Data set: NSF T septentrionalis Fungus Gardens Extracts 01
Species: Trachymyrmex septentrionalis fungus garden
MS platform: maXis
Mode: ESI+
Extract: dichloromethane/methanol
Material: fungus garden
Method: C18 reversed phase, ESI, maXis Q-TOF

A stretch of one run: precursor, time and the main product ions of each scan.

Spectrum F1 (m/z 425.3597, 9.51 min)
179.1577:0.030,
199.0260:0.050,
205.1597:0.050,
213.1318:0.033,
217.1223:0.035,
225.1675:0.046,
229.1994:0.035,
239.1409:0.028,
239.2015:0.039,
245.2234:0.034,
269.2269:0.038,
273.0565:0.035,
275.2654:0.033,
299.0951:0.028,
303.2705:0.037,
334.1555:0.028,
336.0360:0.035,
369.2797:0.031,
373.3153:0.035,
380.3362:0.034,
406.4600:0.038,
425.3596:1.000

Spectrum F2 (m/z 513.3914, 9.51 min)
193.2036:0.059,
201.1622:0.048,
206.0453:0.057,
213.1248:0.056,
232.1346:0.051,
233.1553:0.047,
245.0757:0.061,
256.2720:0.056,
287.1616:0.049,
350.3209:0.056,
351.3330:0.047,
362.3564:0.057,
387.3594:0.089,
402.6910:0.055,
403.3628:0.049,
455.3448:0.161,
479.3128:0.062,
493.3894:0.052,
496.3388:0.057,
510.3696:0.073,
511.3792:0.146,
513.3885:1.000

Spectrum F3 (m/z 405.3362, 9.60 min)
176.1496:0.135,
177.0934:0.340,
178.0953:0.177,
181.0881:0.115,
191.1150:0.091,
192.1032:0.090,
223.1311:0.105,
225.1581:0.086,
235.0957:0.133,
237.1479:0.133,
249.0576:0.121,
251.1787:0.083,
252.1686:0.118,
279.2031:0.091,
280.2020:0.099,
312.2686:0.105,
321.2416:0.106,
335.2520:0.199,
347.2911:0.171,
349.2626:0.082,
403.3490:0.253,
405.3388:1.000

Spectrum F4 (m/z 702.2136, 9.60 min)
223.0634:0.487,
224.0724:0.091,
225.0422:0.356,
266.9956:0.117,
281.0517:0.115,
285.0161:0.160,
286.0062:0.148,
299.0632:0.598,
300.0605:0.179,
341.0171:0.222,
342.0217:0.093,
355.0696:1.000,
356.0704:0.390,
357.0718:0.206,
359.0263:0.578,
360.0298:0.097,
361.0333:0.203,
371.1018:0.102,
373.0851:0.206,
429.0924:0.385,
430.0872:0.087,
431.0909:0.101

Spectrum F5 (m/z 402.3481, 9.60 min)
163.0778:0.073,
173.0912:0.048,
177.0900:1.000,
178.0956:0.285,
187.0904:0.047,
189.1676:0.041,
191.1072:0.178,
191.1358:0.059,
192.1105:0.111,
206.1291:0.044,
209.0121:0.042,
219.1316:0.058,
262.1942:0.043,
264.2760:0.047,
276.2082:0.080,
304.2395:0.059,
323.2741:0.055,
356.2156:0.050,
357.1999:0.080,
373.3383:0.066,
387.3289:0.059,
402.3492:0.587

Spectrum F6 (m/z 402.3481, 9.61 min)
174.0652:0.042,
177.0918:1.000,
178.0959:0.099,
181.0869:0.128,
191.1057:0.254,
192.1113:0.078,
202.1278:0.051,
205.1201:0.074,
205.1558:0.047,
213.0836:0.047,
214.1179:0.042,
227.1792:0.045,
264.1218:0.047,
264.1647:0.056,
277.2054:0.054,
282.3020:0.054,
293.2212:0.051,
337.3122:0.051,
359.3006:0.054,
384.3263:0.068,
385.2781:0.050,
402.3484:0.761

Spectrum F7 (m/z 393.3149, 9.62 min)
173.0930:0.162,
183.1140:0.161,
185.1356:0.090,
187.1448:0.082,
195.1170:0.100,
203.1931:0.091,
207.1169:0.090,
209.1342:0.302,
214.1327:0.076,
223.1497:0.088,
227.1360:0.114,
229.1586:0.159,
241.1631:0.080,
243.1700:0.091,
251.1800:0.208,
267.1787:0.105,
268.1815:0.321,
269.1933:0.157,
295.2097:0.181,
309.2221:0.085,
378.2909:0.077,
393.3124:1.000

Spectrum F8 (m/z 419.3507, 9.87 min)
174.0697:0.179,
178.0954:0.211,
179.0698:0.406,
189.0941:0.150,
193.0863:0.355,
194.0865:0.207,
195.0818:0.191,
203.1063:0.411,
211.1493:0.154,
214.1661:0.177,
245.0454:0.193,
249.1772:0.187,
263.1986:0.166,
265.1903:0.193,
269.1948:0.170,
279.1844:0.185,
317.3200:0.160,
349.2827:0.156,
377.0273:0.181,
417.3271:0.230,
417.4183:0.152,
419.3488:1.000

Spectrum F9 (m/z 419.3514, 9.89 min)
177.0944:0.084,
178.1293:0.069,
179.0659:0.089,
189.0984:0.079,
191.0982:0.062,
191.1491:0.070,
193.0869:0.531,
193.1927:0.069,
203.1087:0.130,
207.1010:0.067,
215.1331:0.066,
221.1136:0.133,
223.1308:0.082,
265.1771:0.140,
291.1874:0.069,
327.2706:0.105,
363.2976:0.069,
371.2392:0.104,
373.2970:0.066,
402.2989:0.073,
416.3791:0.078,
419.3480:1.000

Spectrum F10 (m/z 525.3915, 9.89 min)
177.0912:0.019,
189.1226:0.025,
192.0970:0.026,
221.1147:0.035,
223.0588:0.019,
245.0381:0.031,
251.1954:0.022,
267.1187:0.021,
276.2769:0.019,
285.1884:0.018,
327.0910:0.017,
336.0729:0.027,
397.4230:0.025,
445.3943:0.016,
461.4101:0.026,
473.4454:0.029,
492.3247:0.018,
493.2864:0.023,
507.3743:0.054,
510.4321:0.023,
522.5940:0.032,
525.3915:1.000

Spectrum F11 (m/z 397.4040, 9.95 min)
201.1304:0.059,
201.1526:0.047,
213.1591:0.046,
255.2163:0.055,
256.1823:0.057,
324.2670:0.054,
349.2288:0.042,
352.3838:0.061,
381.1660:0.043,
394.3525:0.283,
395.3495:1.000

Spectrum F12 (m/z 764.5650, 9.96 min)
184.0711:0.048,
194.0922:0.039,
231.1712:0.029,
239.0582:0.025,
243.1687:0.026,
257.1544:0.029,
289.2157:0.032,
295.1240:0.026,
323.1630:0.055,
357.2481:0.025,
362.1166:0.027,
391.3295:0.028,
411.3708:0.069,
477.2927:0.051,
510.2906:0.026,
547.4074:0.025,
593.4044:0.027,
693.9944:0.033,
703.2587:0.028,
705.5659:0.028,
762.5273:0.039,
764.5610:1.000

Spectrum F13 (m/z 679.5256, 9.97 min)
185.1298:0.181,
251.1420:0.318,
279.1302:0.282,
298.1456:0.202,
335.1908:0.267,
336.1996:0.267,
338.3121:0.194,
383.0832:0.219,
391.2630:1.000,
392.2576:0.431,
393.2691:0.403,
409.2670:0.280,
437.3589:0.214,
465.3335:0.393,
483.3405:0.234,
521.3948:0.628,
595.4647:0.395,
597.9546:0.176,
617.3517:0.274,
677.3745:0.781,
677.4627:0.313,
679.5211:0.715

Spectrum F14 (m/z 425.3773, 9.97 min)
175.1492:0.198,
187.1470:0.336,
189.1645:0.869,
191.1778:0.508,
201.1636:0.432,
203.1793:0.645,
204.1815:0.180,
205.1958:0.725,
215.1804:0.491,
217.1963:0.699,
229.1972:0.269,
231.2115:0.356,
243.2133:0.468,
245.2274:0.636,
247.2043:0.233,
259.2395:0.400,
271.2405:0.748,
285.2602:0.409,
311.2762:0.194,
407.3685:1.000,
408.3663:0.325,
425.3719:0.536

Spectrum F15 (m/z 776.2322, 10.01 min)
184.0716:0.088,
223.0646:0.187,
225.0433:0.100,
281.0505:0.167,
285.0096:0.230,
297.0796:0.060,
299.0617:0.396,
300.0620:0.124,
301.0573:0.072,
303.0233:0.060,
341.0167:0.164,
342.0193:0.069,
355.0704:1.000,
356.0701:0.270,
357.0659:0.136,
359.0281:0.390,
360.0332:0.102,
371.1017:0.172,
373.0824:0.064,
415.0364:0.068,
429.0902:0.179,
693.9930:0.132

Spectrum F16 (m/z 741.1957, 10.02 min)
175.1514:0.081,
221.0800:0.084,
225.0381:0.109,
239.0928:0.143,
241.0871:0.090,
262.2538:0.096,
281.0529:0.261,
282.0624:0.097,
299.0613:1.000,
301.0629:0.120,
341.0105:0.193,
342.0164:0.111,
344.9848:0.099,
355.0758:0.237,
359.0262:0.543,
361.0290:0.151,
373.0898:0.081,
415.0326:0.305,
416.0381:0.079,
417.0265:0.091,
545.5203:0.109,
738.6448:0.084

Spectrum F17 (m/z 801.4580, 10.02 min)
184.0734:0.273,
291.0904:0.145,
311.1104:0.250,
351.2334:0.140,
367.1709:0.264,
429.2032:0.157,
472.1466:0.220,
492.1743:0.395,
493.1863:0.153,
519.2957:0.169,
520.2896:0.225,
533.2596:0.768,
592.2684:0.459,
593.2742:1.000,
594.2768:0.308,
619.4766:0.238,
669.4436:0.148,
720.5909:0.147,
743.5504:0.161,
779.5675:0.137,
799.5343:0.843,
801.4670:0.991

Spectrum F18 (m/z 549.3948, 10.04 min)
177.0510:0.167,
191.0466:0.139,
191.0717:1.000,
191.1830:0.147,
201.1107:0.118,
219.1009:0.146,
224.0896:0.115,
231.0970:0.407,
239.1553:0.151,
240.0827:0.134,
245.1138:0.119,
247.1353:0.271,
253.2133:0.168,
270.0922:0.120,
275.2711:0.123,
283.0975:0.222,
284.0954:0.212,
307.9788:0.144,
479.4466:0.127,
505.3195:0.116,
529.4694:0.141,
549.3962:0.331

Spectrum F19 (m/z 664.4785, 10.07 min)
208.2086:0.084,
216.1403:0.075,
227.1745:0.084,
242.1237:0.078,
259.1729:0.080,
262.1450:0.080,
278.1365:0.119,
297.1107:0.080,
336.2159:0.088,
372.2523:0.080,
383.1337:0.076,
390.2637:0.179,
440.2215:0.121,
492.3367:0.074,
550.3766:0.078,
552.3536:0.702,
553.3549:0.172,
554.3717:0.078,
661.4794:0.184,
661.5164:0.132,
662.4946:0.309,
664.4822:1.000

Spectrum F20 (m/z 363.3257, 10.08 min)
184.0949:0.193,
209.1495:0.178,
224.2379:0.155,
226.2137:0.161,
255.2266:0.089,
276.1424:0.163,
284.2917:0.151,
306.2571:0.170,
307.2636:0.183,
318.1568:0.140,
361.1849:0.217,
361.3262:0.125,
363.3238:1.000

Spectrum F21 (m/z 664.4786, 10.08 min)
195.1104:0.157,
235.1669:0.153,
291.2116:0.184,
297.2792:0.143,
316.1948:0.229,
359.0778:0.188,
372.2678:0.154,
383.1208:0.304,
440.2138:0.268,
448.3429:0.161,
492.3299:0.251,
495.2842:0.171,
506.3519:0.401,
507.3531:0.178,
550.3698:0.303,
552.3502:0.750,
553.3599:0.421,
604.4532:0.156,
661.4855:0.297,
661.5150:0.357,
662.4854:0.304,
664.4803:1.000

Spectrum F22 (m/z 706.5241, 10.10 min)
265.1730:0.106,
283.2410:0.077,
295.2620:0.074,
306.1374:0.247,
309.2044:0.067,
334.1265:0.083,
352.1375:0.132,
370.1585:0.112,
418.2568:0.110,
430.2170:0.061,
436.2646:0.072,
437.2643:0.068,
438.2843:0.125,
451.3572:0.062,
482.2816:0.145,
550.4027:0.081,
594.4012:0.469,
595.3956:0.261,
646.4724:0.064,
687.4941:0.073,
703.5280:0.090,
706.5245:1.000

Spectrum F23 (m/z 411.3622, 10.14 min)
176.1904:0.131,
195.1802:0.104,
203.1438:0.115,
227.1406:0.097,
231.1720:0.148,
247.2418:0.064,
253.1854:0.156,
256.1205:0.102,
257.2032:0.145,
259.2393:0.075,
272.2012:0.093,
273.2541:0.118,
287.2383:0.085,
305.2221:0.160,
345.3527:0.057,
357.1267:0.089,
368.3397:0.097,
375.3918:0.116,
377.4103:0.094,
409.3525:0.209,
411.3653:1.000

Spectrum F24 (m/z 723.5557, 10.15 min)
189.0928:0.238,
203.1106:0.320,
206.1893:1.000,
207.2059:0.156,
234.2187:0.238,
243.1341:0.132,
244.1376:0.154,
249.1862:0.382,
277.1759:0.309,
278.1842:0.165,
308.1496:0.156,
309.1485:0.186,
425.3403:0.148,
427.3497:0.133,
481.2848:0.145,
544.5167:0.429,
545.5134:0.186,
546.5197:0.198,
687.5319:0.325,
705.5635:0.135,
706.5466:0.340,
719.5249:0.133

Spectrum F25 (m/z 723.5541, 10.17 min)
187.1463:0.303,
206.1908:1.000,
217.1246:0.183,
229.1211:0.190,
232.0830:0.143,
244.1339:0.141,
246.1503:0.411,
249.1824:0.353,
277.1844:0.146,
308.1465:0.245,
316.1174:0.243,
318.1457:0.156,
336.1422:0.156,
343.2699:0.154,
453.3378:0.156,
473.3093:0.178,
544.5054:0.168,
544.5534:0.141,
687.5334:0.214,
705.5543:0.350,
720.5482:0.249,
721.5541:0.302

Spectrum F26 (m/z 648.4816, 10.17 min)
177.0888:0.241,
190.1276:0.222,
201.0956:0.121,
217.1037:0.833,
245.1215:0.171,
286.1442:0.941,
287.1423:0.232,
304.1568:0.449,
325.1202:0.116,
332.2134:0.158,
350.1595:0.182,
360.2194:0.222,
378.2259:1.000,
379.2286:0.255,
406.2260:0.464,
407.2228:0.189,
416.3011:0.119,
424.2232:0.131,
434.2832:0.143,
490.3520:0.157,
546.4168:0.134,
645.4349:0.132

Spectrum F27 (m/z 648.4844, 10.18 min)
190.1219:0.266,
217.1014:0.276,
226.1273:0.132,
240.1356:0.147,
245.1190:0.166,
258.1492:0.106,
262.1529:0.113,
268.1408:0.163,
286.1432:1.000,
287.1468:0.115,
304.1553:0.573,
322.1667:0.195,
350.1655:0.240,
378.2296:0.440,
379.2350:0.134,
424.2243:0.103,
462.2867:0.125,
490.3575:0.296,
519.3679:0.164,
520.3922:0.125,
645.5092:0.119,
648.4935:0.134

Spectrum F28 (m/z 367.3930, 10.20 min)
184.1834:0.342,
185.1291:0.235,
219.1174:0.325,
256.2774:0.263,
264.0068:0.325,
284.2901:0.313,
312.3277:1.000,
313.3351:0.173,
348.3221:0.251

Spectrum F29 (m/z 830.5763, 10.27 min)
199.1475:0.064,
217.1664:0.054,
238.1659:0.047,
251.1249:0.075,
276.2296:0.056,
295.1182:0.096,
307.1733:0.053,
311.1270:0.043,
334.1615:0.180,
352.1694:0.096,
353.1777:0.069,
365.0754:0.063,
385.2430:0.049,
390.2948:0.046,
569.3823:0.047,
650.5613:0.128,
699.5638:0.050,
768.5523:0.048,
770.5529:0.223,
771.5579:0.047,
828.5598:0.185,
830.5735:1.000

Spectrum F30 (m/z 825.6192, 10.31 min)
270.1463:0.083,
288.1588:0.208,
290.1754:0.046,
295.1253:0.046,
304.1534:0.057,
306.1708:0.139,
307.1804:0.053,
316.1514:0.183,
317.1607:0.058,
332.1503:0.103,
334.1652:1.000,
335.1654:0.130,
350.1639:0.043,
352.1740:0.823,
353.1772:0.215,
354.1864:0.056,
362.1997:0.043,
370.1850:0.045,
446.2913:0.058,
529.3705:0.040,
822.0298:0.041
